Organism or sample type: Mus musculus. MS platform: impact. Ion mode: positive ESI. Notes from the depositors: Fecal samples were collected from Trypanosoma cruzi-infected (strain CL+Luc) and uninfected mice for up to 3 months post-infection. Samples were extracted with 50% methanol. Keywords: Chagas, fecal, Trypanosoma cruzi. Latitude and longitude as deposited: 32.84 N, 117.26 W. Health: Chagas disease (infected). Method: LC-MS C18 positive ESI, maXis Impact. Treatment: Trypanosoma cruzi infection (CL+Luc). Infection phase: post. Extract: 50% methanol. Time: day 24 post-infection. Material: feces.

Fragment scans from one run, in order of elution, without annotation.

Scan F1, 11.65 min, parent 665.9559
117.095 (47), 226.954 (36), 233.176 (44), 460.299 (30), 467.308 (34), 475.308 (33), 496.330 (39), 533.348 (33), 562.374 (34), 620.413 (31), 663.440 (44), 663.696 (41), 663.943 (44), 665.955 (100)

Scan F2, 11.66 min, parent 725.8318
380.249 (5), 389.252 (5), 409.269 (7), 438.289 (8), 447.293 (7), 467.310 (8), 496.332 (7), 505.335 (5), 525.353 (6), 554.372 (4), 563.376 (4), 621.418 (6), 679.459 (6), 725.832 (100)

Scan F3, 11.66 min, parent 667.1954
117.096 (4), 226.955 (4), 409.269 (4), 438.288 (4), 446.289 (4), 447.292 (4), 467.311 (4), 496.330 (5), 525.349 (4), 533.350 (4), 540.358 (4), 541.351 (4), 554.372 (4), 667.195 (100)

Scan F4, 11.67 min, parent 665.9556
99.086 (32), 117.096 (38), 226.954 (53), 389.253 (29), 409.271 (28), 438.291 (44), 467.311 (32), 504.328 (28), 562.372 (32), 563.375 (30), 583.381 (31), 621.416 (31), 663.439 (36), 665.953 (100)

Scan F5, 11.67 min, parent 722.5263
117.096 (59), 380.248 (60), 389.253 (61), 409.268 (82), 438.289 (96), 447.294 (86), 467.311 (100), 467.812 (49), 496.330 (85), 505.336 (71), 525.352 (69), 563.377 (61), 621.418 (66), 679.460 (77)

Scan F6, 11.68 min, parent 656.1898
115.080 (4), 175.137 (5), 388.244 (4), 395.256 (5), 410.256 (4), 417.260 (4), 453.299 (4), 467.305 (4), 468.299 (4), 475.310 (5), 482.315 (4), 569.383 (4), 652.674 (4), 656.189 (100)

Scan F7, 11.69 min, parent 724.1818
117.096 (60), 380.249 (60), 389.254 (63), 409.269 (85), 438.291 (91), 447.295 (100), 467.311 (90), 496.331 (81), 505.335 (85), 525.352 (68), 554.375 (50), 563.378 (66), 621.418 (70), 679.460 (99)

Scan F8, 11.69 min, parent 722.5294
117.096 (53), 380.249 (63), 389.253 (59), 409.269 (76), 438.289 (95), 447.293 (71), 467.311 (100), 496.332 (83), 505.336 (63), 525.352 (72), 554.373 (53), 563.376 (55), 621.417 (58), 679.460 (70)

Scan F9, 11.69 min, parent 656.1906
99.086 (3), 117.096 (5), 381.231 (3), 395.253 (4), 431.279 (3), 460.299 (4), 504.332 (3), 511.335 (5), 526.338 (3), 540.361 (3), 562.379 (4), 570.375 (3), 651.438 (3), 656.190 (100)

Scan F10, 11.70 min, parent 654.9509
175.137 (48), 417.259 (52), 468.303 (48), 482.318 (48), 489.324 (48), 533.347 (48), 540.357 (55), 569.374 (52), 591.894 (44), 627.416 (48), 651.426 (46), 652.427 (50), 652.687 (100), 652.934 (69)

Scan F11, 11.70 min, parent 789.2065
117.096 (4), 175.138 (4), 409.270 (3), 417.268 (3), 438.290 (4), 475.306 (4), 504.328 (4), 725.497 (3), 725.835 (3), 737.503 (4), 740.172 (6), 740.511 (6), 740.841 (6), 789.208 (100)

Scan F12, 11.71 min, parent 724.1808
117.096 (61), 380.249 (59), 389.252 (64), 409.269 (75), 438.291 (100), 447.294 (88), 467.312 (95), 496.331 (77), 505.337 (77), 525.352 (67), 554.375 (48), 563.378 (61), 621.418 (78), 679.462 (86)

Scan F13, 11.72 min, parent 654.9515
117.096 (55), 409.271 (87), 419.264 (59), 424.274 (60), 447.289 (79), 475.306 (78), 504.330 (60), 511.344 (87), 526.345 (67), 548.359 (58), 569.381 (64), 652.437 (100), 652.685 (76), 652.937 (68)

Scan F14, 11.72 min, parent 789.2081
117.096 (4), 157.128 (4), 388.247 (4), 417.266 (4), 446.290 (5), 467.310 (4), 475.308 (5), 504.328 (5), 533.351 (4), 737.506 (4), 740.173 (4), 740.507 (7), 740.844 (4), 789.208 (100)

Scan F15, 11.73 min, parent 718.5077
117.096 (74), 175.136 (59), 380.248 (51), 389.253 (74), 409.270 (83), 438.290 (100), 447.294 (93), 467.310 (80), 496.331 (83), 505.336 (85), 525.353 (64), 563.375 (76), 621.416 (68), 679.462 (77)

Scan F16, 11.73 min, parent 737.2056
402.262 (76), 409.270 (82), 431.284 (65), 433.278 (72), 438.290 (85), 447.295 (76), 460.304 (74), 467.311 (93), 489.322 (100), 496.333 (64), 518.344 (74), 547.366 (66), 665.442 (61), 679.461 (68)

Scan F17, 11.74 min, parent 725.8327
380.248 (3), 389.253 (4), 409.269 (5), 438.290 (6), 447.294 (5), 467.311 (7), 496.332 (6), 505.335 (4), 525.353 (5), 554.374 (3), 563.377 (4), 621.419 (4), 679.461 (5), 725.834 (100)

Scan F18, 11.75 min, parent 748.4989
725.499 (88), 725.836 (100), 726.168 (63), 726.502 (34), 726.838 (14), 727.174 (6), 744.840 (7), 745.179 (9), 745.508 (8), 745.849 (4), 746.171 (2)

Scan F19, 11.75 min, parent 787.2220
99.086 (51), 115.080 (53), 117.097 (60), 157.126 (56), 175.138 (58), 438.290 (53), 446.289 (51), 447.295 (66), 475.310 (58), 504.329 (57), 505.332 (58), 562.372 (64), 563.379 (68), 740.512 (100)

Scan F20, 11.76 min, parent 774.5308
117.096 (5), 409.271 (4), 424.276 (4), 453.294 (4), 467.310 (4), 482.320 (5), 511.339 (4), 525.354 (4), 540.359 (4), 725.502 (13), 725.834 (20), 726.168 (10), 726.498 (6), 774.532 (100)

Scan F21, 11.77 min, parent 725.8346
380.249 (4), 389.253 (4), 409.270 (6), 438.291 (6), 447.296 (5), 467.312 (6), 496.332 (5), 505.336 (5), 525.353 (5), 554.374 (4), 563.378 (4), 621.419 (4), 679.460 (6), 725.834 (100)

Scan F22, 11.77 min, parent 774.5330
117.096 (4), 395.253 (4), 424.276 (4), 438.292 (5), 453.296 (5), 467.311 (4), 482.318 (4), 525.351 (4), 679.463 (4), 725.499 (11), 725.834 (16), 726.171 (10), 726.507 (4), 774.532 (100)

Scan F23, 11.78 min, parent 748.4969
725.500 (90), 725.835 (100), 726.169 (65), 726.504 (34), 726.838 (17), 727.172 (7), 744.844 (14), 745.179 (18), 745.514 (13), 745.847 (7), 746.181 (3)

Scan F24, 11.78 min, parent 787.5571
117.096 (100), 175.137 (75), 388.247 (62), 409.270 (69), 417.267 (68), 438.293 (85), 446.290 (72), 475.309 (86), 496.332 (62), 504.333 (67), 533.352 (70), 621.418 (71), 679.462 (82), 753.493 (66)

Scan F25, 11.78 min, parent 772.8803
117.095 (31), 175.137 (27), 424.277 (35), 438.291 (36), 447.296 (28), 453.298 (27), 482.317 (34), 496.330 (24), 511.334 (24), 725.500 (79), 725.836 (100), 726.167 (63), 726.501 (26), 767.510 (25)

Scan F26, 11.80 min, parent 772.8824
117.095 (33), 409.270 (26), 424.274 (31), 438.293 (25), 482.316 (35), 496.330 (29), 511.340 (33), 569.384 (25), 725.500 (68), 725.836 (100), 726.165 (60), 726.509 (29), 737.503 (34), 767.512 (26)

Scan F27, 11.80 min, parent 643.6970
117.097 (34), 425.271 (34), 431.278 (37), 447.293 (36), 460.299 (34), 467.309 (41), 487.330 (39), 496.335 (39), 518.344 (41), 548.364 (34), 640.410 (75), 640.913 (100), 641.417 (62), 641.933 (37)

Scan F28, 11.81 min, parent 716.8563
117.096 (37), 175.138 (32), 409.270 (32), 438.292 (42), 447.294 (47), 467.313 (45), 496.333 (45), 505.340 (31), 525.351 (33), 621.420 (31), 714.479 (63), 714.731 (100), 714.981 (83), 715.237 (51)

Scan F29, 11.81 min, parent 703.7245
117.097 (8), 133.091 (6), 158.969 (6), 226.954 (22), 409.270 (6), 417.268 (7), 438.286 (6), 496.335 (6), 563.369 (8), 621.414 (7), 700.221 (6), 700.468 (7), 700.972 (6), 703.722 (100)

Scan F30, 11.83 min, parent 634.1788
158.969 (8), 226.956 (22), 395.254 (2), 446.297 (2), 447.293 (3), 482.307 (2), 489.319 (3), 519.335 (4), 591.391 (2), 605.404 (2), 606.400 (3), 631.405 (8), 632.410 (7), 634.178 (100)

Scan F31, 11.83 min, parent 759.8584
389.252 (4), 402.262 (5), 409.271 (5), 438.293 (4), 460.306 (5), 467.311 (5), 489.326 (4), 496.333 (5), 525.350 (5), 679.464 (4), 740.175 (11), 740.508 (13), 740.847 (9), 759.858 (100)

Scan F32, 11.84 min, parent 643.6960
409.272 (39), 431.280 (30), 438.285 (28), 460.301 (34), 467.314 (31), 489.326 (28), 518.348 (29), 525.352 (33), 541.351 (28), 570.381 (35), 640.407 (100), 640.918 (70), 641.421 (50), 641.922 (38)

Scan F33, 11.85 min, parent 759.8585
117.097 (5), 409.271 (6), 431.285 (4), 438.292 (5), 447.299 (4), 460.300 (5), 467.312 (5), 489.325 (6), 518.347 (4), 737.503 (4), 740.173 (8), 740.513 (8), 740.846 (6), 759.857 (100)

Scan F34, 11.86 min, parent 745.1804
409.270 (8), 438.289 (10), 447.297 (7), 467.312 (10), 496.334 (7), 679.462 (6), 725.499 (83), 725.835 (100), 726.169 (52), 726.504 (29), 726.838 (10), 737.500 (7), 741.510 (10), 745.181 (85)

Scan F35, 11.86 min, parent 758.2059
117.095 (100), 157.127 (55), 433.279 (58), 438.291 (70), 447.300 (58), 460.303 (81), 467.312 (65), 489.322 (67), 518.348 (53), 525.354 (53), 737.501 (74), 740.176 (66), 740.511 (86), 755.191 (97)

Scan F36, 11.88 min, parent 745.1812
380.249 (7), 438.292 (11), 447.295 (7), 467.311 (10), 496.333 (7), 525.356 (6), 679.464 (7), 725.500 (54), 725.834 (66), 726.170 (44), 726.500 (19), 726.839 (8), 737.504 (8), 745.182 (100)

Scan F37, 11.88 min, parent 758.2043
117.097 (72), 402.259 (67), 409.270 (73), 431.282 (83), 433.282 (91), 438.290 (100), 460.306 (90), 467.312 (99), 489.324 (96), 496.331 (90), 505.333 (84), 547.372 (67), 563.376 (70), 679.462 (72)

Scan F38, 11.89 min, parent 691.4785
117.096 (46), 175.136 (46), 226.956 (39), 439.282 (29), 526.345 (43), 555.357 (31), 563.378 (32), 656.439 (44), 670.962 (55), 688.957 (54), 689.207 (48), 689.455 (100), 689.723 (35), 691.469 (44)

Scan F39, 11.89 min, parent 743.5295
409.268 (12), 438.293 (13), 447.295 (11), 467.311 (14), 525.354 (12), 725.501 (57), 725.835 (51), 726.170 (23), 726.504 (11), 740.177 (63), 740.509 (100), 740.844 (56), 741.178 (29), 741.517 (14)

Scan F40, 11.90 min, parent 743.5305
409.272 (20), 438.290 (22), 447.296 (18), 467.313 (22), 496.330 (19), 505.338 (17), 725.498 (58), 725.833 (64), 726.171 (30), 737.506 (18), 740.174 (60), 740.508 (100), 740.842 (66), 741.180 (34)

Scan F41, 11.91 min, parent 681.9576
424.275 (6), 446.289 (5), 453.297 (6), 475.302 (6), 519.333 (5), 533.350 (6), 591.389 (5), 620.415 (5), 627.426 (6), 670.444 (5), 678.453 (10), 678.707 (6), 679.457 (5), 681.961 (100)

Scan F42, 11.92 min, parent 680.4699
133.090 (26), 175.137 (26), 233.179 (22), 409.271 (24), 417.265 (23), 447.293 (23), 555.367 (29), 677.407 (100), 677.709 (24), 677.953 (65), 678.203 (84), 678.450 (60), 678.701 (41), 680.466 (28)

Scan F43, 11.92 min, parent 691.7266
117.096 (100), 175.138 (40), 216.929 (36), 226.957 (53), 409.265 (47), 438.291 (37), 467.312 (40), 496.326 (40), 505.335 (40), 511.836 (36), 555.363 (37), 583.390 (36), 689.452 (55), 691.729 (60)

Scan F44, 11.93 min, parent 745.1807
117.096 (5), 380.248 (5), 409.269 (8), 438.292 (9), 447.295 (6), 467.311 (9), 496.332 (8), 525.352 (6), 679.461 (6), 725.498 (11), 725.834 (14), 726.168 (7), 737.501 (7), 745.181 (100)

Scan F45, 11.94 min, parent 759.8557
117.095 (3), 380.249 (3), 402.260 (3), 431.283 (3), 438.291 (4), 460.304 (4), 460.806 (3), 467.309 (4), 489.325 (4), 496.331 (3), 518.349 (3), 525.355 (3), 737.500 (4), 759.857 (100)

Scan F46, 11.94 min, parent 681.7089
117.096 (4), 133.089 (4), 374.231 (3), 424.275 (3), 438.288 (4), 475.305 (5), 497.324 (3), 504.321 (4), 526.340 (3), 540.353 (4), 678.211 (6), 678.448 (6), 679.463 (4), 681.708 (100)

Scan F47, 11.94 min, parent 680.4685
133.089 (24), 226.955 (30), 388.244 (22), 410.260 (23), 424.271 (23), 467.306 (24), 468.299 (24), 482.822 (22), 584.387 (27), 677.410 (100), 677.956 (39), 678.208 (39), 678.447 (43), 678.711 (30)

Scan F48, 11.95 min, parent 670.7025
226.955 (4), 405.248 (4), 453.299 (5), 511.336 (4), 533.352 (5), 562.370 (5), 613.408 (6), 656.193 (5), 656.442 (8), 667.198 (17), 667.450 (14), 667.704 (12), 667.785 (5), 670.701 (100)

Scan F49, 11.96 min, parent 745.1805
409.269 (7), 438.290 (9), 447.293 (5), 467.312 (9), 496.333 (8), 505.336 (5), 525.352 (5), 621.417 (5), 679.460 (6), 725.498 (6), 725.833 (6), 726.164 (5), 737.500 (6), 745.180 (100)

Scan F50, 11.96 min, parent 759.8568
380.247 (3), 431.282 (5), 433.281 (3), 438.290 (5), 447.294 (3), 460.302 (4), 467.312 (5), 489.323 (5), 496.330 (3), 518.345 (4), 525.354 (3), 679.458 (3), 737.502 (3), 759.856 (100)

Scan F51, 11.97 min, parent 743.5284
117.096 (66), 380.248 (64), 409.268 (79), 438.290 (96), 447.295 (81), 467.310 (93), 496.330 (100), 505.336 (64), 525.352 (81), 679.462 (68), 725.498 (65), 725.833 (62), 737.503 (83), 740.504 (94)

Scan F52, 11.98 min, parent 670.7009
87.052 (4), 157.128 (4), 366.234 (4), 424.276 (4), 432.271 (4), 468.308 (5), 533.851 (4), 569.379 (4), 591.389 (4), 656.443 (4), 667.204 (6), 667.450 (9), 667.698 (5), 670.702 (100)

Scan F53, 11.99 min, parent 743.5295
117.096 (64), 389.255 (68), 409.269 (64), 438.291 (100), 447.295 (75), 467.311 (94), 496.332 (83), 505.335 (69), 525.353 (66), 554.373 (61), 621.418 (64), 679.463 (75), 737.504 (75), 740.504 (58)

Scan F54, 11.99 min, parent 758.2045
117.096 (82), 175.137 (69), 402.260 (60), 431.282 (74), 433.278 (60), 438.289 (82), 447.294 (75), 460.303 (100), 467.310 (74), 489.323 (79), 496.332 (70), 525.355 (78), 665.445 (69), 679.461 (66)

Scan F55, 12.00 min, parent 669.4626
226.956 (51), 388.249 (33), 461.291 (27), 505.323 (23), 519.334 (24), 562.372 (24), 665.955 (72), 666.210 (87), 666.454 (100), 666.710 (54), 666.952 (93), 667.203 (62), 667.449 (85), 667.705 (37)

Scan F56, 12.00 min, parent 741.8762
380.248 (66), 409.270 (82), 438.291 (100), 438.791 (56), 447.294 (72), 467.311 (90), 496.332 (92), 505.337 (60), 525.354 (70), 554.373 (56), 563.376 (54), 621.420 (58), 679.458 (64), 737.504 (77)

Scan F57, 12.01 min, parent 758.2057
117.096 (82), 175.137 (78), 409.272 (81), 431.284 (99), 438.291 (100), 447.294 (71), 460.304 (89), 467.311 (95), 489.324 (90), 496.333 (69), 505.336 (79), 518.343 (83), 679.462 (70), 737.502 (90)

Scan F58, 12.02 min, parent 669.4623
226.955 (58), 380.249 (22), 395.260 (25), 504.328 (23), 511.335 (22), 526.345 (21), 562.374 (21), 665.958 (36), 666.209 (94), 666.462 (100), 666.705 (45), 666.955 (40), 667.198 (36), 667.448 (47)

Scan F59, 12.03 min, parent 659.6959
366.239 (4), 389.260 (5), 395.250 (4), 475.314 (4), 489.317 (4), 496.332 (4), 511.336 (5), 540.363 (4), 554.374 (4), 656.191 (21), 656.440 (14), 656.700 (9), 656.937 (4), 659.697 (100)

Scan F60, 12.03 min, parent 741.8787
380.248 (53), 389.253 (51), 409.270 (74), 438.291 (100), 447.296 (81), 467.313 (89), 496.332 (76), 505.335 (57), 525.354 (74), 554.376 (49), 563.379 (47), 621.420 (53), 679.463 (60), 737.505 (70)

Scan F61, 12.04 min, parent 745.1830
380.250 (5), 389.253 (5), 409.270 (7), 438.290 (8), 447.295 (6), 467.311 (8), 496.332 (7), 505.337 (5), 525.353 (6), 554.375 (5), 621.420 (5), 679.462 (6), 737.506 (6), 745.183 (100)

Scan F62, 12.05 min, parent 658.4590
117.097 (22), 133.090 (22), 226.957 (24), 395.254 (26), 453.300 (26), 467.316 (24), 475.314 (21), 505.334 (22), 555.372 (22), 655.938 (58), 656.195 (100), 656.446 (65), 656.692 (62), 656.947 (23)

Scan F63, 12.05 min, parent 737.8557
117.096 (84), 175.138 (60), 380.249 (49), 389.253 (65), 409.270 (79), 438.291 (84), 447.295 (89), 467.314 (100), 496.333 (73), 505.337 (79), 525.355 (63), 563.378 (72), 621.420 (56), 679.463 (68)

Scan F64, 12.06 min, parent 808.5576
99.086 (3), 117.096 (4), 233.180 (3), 438.292 (4), 446.290 (3), 447.293 (3), 467.312 (3), 504.331 (4), 533.351 (3), 562.870 (3), 759.523 (4), 759.855 (7), 760.193 (3), 808.557 (100)

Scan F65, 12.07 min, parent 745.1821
389.253 (5), 409.270 (7), 438.291 (8), 447.295 (6), 467.312 (9), 496.332 (7), 505.336 (5), 525.353 (6), 554.375 (4), 563.378 (4), 621.420 (5), 679.462 (6), 737.501 (7), 745.182 (100)

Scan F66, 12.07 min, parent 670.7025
87.051 (3), 117.096 (4), 380.251 (5), 409.269 (4), 424.278 (4), 438.287 (4), 447.290 (3), 461.298 (4), 467.309 (4), 496.331 (4), 497.327 (3), 505.330 (3), 511.336 (4), 670.702 (100)

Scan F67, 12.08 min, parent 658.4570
117.097 (43), 226.955 (46), 389.255 (41), 395.254 (43), 402.266 (46), 417.264 (50), 431.284 (51), 439.284 (63), 453.298 (59), 525.354 (49), 562.369 (52), 655.947 (77), 656.192 (100), 656.438 (83)

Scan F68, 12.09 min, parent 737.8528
117.096 (98), 175.137 (80), 389.254 (67), 409.270 (79), 438.290 (95), 447.296 (100), 467.312 (85), 496.336 (80), 505.338 (84), 525.354 (68), 554.372 (55), 563.378 (67), 621.419 (66), 679.461 (75)

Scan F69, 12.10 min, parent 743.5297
117.096 (50), 389.253 (60), 409.270 (82), 438.290 (89), 447.294 (82), 467.310 (100), 496.332 (95), 505.336 (75), 525.354 (66), 554.374 (57), 563.377 (57), 621.420 (67), 679.460 (79), 737.503 (83)

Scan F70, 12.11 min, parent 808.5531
157.127 (4), 438.291 (4), 446.289 (4), 447.294 (4), 475.308 (4), 504.326 (3), 533.354 (3), 562.370 (3), 679.458 (4), 737.502 (3), 745.180 (3), 759.856 (4), 795.545 (3), 808.554 (100)

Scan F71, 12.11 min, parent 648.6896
216.926 (4), 389.253 (4), 438.290 (5), 460.306 (5), 496.329 (4), 525.350 (5), 526.351 (4), 547.362 (5), 569.375 (5), 645.185 (12), 645.441 (10), 645.683 (8), 646.439 (6), 648.689 (100)

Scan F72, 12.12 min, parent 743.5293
380.249 (54), 389.254 (60), 409.270 (78), 438.291 (100), 447.295 (86), 467.310 (94), 496.331 (92), 505.336 (68), 525.353 (70), 554.373 (57), 563.378 (62), 621.417 (76), 679.460 (83), 737.502 (91)

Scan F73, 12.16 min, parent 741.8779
117.096 (46), 389.254 (58), 409.270 (80), 438.291 (94), 447.296 (70), 467.311 (100), 496.332 (83), 505.335 (53), 525.353 (72), 554.373 (46), 563.377 (51), 621.418 (50), 679.460 (60), 737.505 (70)

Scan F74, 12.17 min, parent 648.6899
117.095 (6), 402.262 (5), 409.269 (5), 438.288 (6), 460.301 (5), 467.314 (4), 482.314 (6), 496.326 (5), 511.335 (5), 547.366 (6), 583.397 (5), 621.416 (4), 645.431 (9), 648.688 (100)

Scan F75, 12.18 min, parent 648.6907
117.097 (7), 417.266 (5), 447.290 (4), 460.310 (3), 467.309 (4), 482.313 (5), 504.324 (4), 519.335 (5), 525.352 (4), 562.371 (4), 645.187 (4), 645.434 (5), 645.682 (4), 648.690 (100)

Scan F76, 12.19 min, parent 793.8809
117.096 (5), 395.255 (4), 409.272 (4), 424.276 (4), 438.293 (6), 467.314 (4), 482.318 (5), 482.815 (4), 511.338 (4), 540.360 (5), 744.850 (8), 745.184 (9), 745.517 (5), 793.881 (100)

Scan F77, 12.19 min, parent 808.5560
99.086 (3), 117.097 (4), 157.127 (3), 175.137 (4), 417.264 (3), 446.290 (4), 447.294 (4), 467.313 (4), 475.308 (3), 496.334 (3), 504.334 (3), 505.336 (3), 737.498 (3), 808.556 (100)

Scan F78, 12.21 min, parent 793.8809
117.096 (4), 424.276 (3), 453.297 (5), 467.309 (5), 467.812 (4), 482.320 (3), 496.333 (4), 540.357 (5), 569.380 (4), 737.506 (3), 744.847 (6), 745.180 (10), 745.518 (7), 793.882 (100)

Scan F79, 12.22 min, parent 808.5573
99.086 (3), 117.096 (4), 175.138 (4), 186.128 (3), 388.245 (4), 447.297 (3), 467.311 (5), 475.309 (4), 489.323 (4), 496.330 (3), 562.368 (3), 591.898 (4), 679.466 (5), 808.557 (100)

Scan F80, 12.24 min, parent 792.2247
115.080 (52), 117.095 (71), 175.138 (67), 409.268 (61), 447.297 (100), 453.303 (47), 467.313 (62), 496.837 (48), 511.339 (71), 709.472 (48), 744.848 (73), 745.184 (92), 745.519 (70), 767.520 (54)

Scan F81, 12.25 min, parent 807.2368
99.088 (56), 115.080 (57), 117.095 (99), 175.138 (56), 226.955 (100), 233.181 (72), 467.313 (52), 475.312 (57), 505.331 (65), 554.384 (53), 562.366 (50), 563.375 (51), 621.417 (61), 795.539 (59)
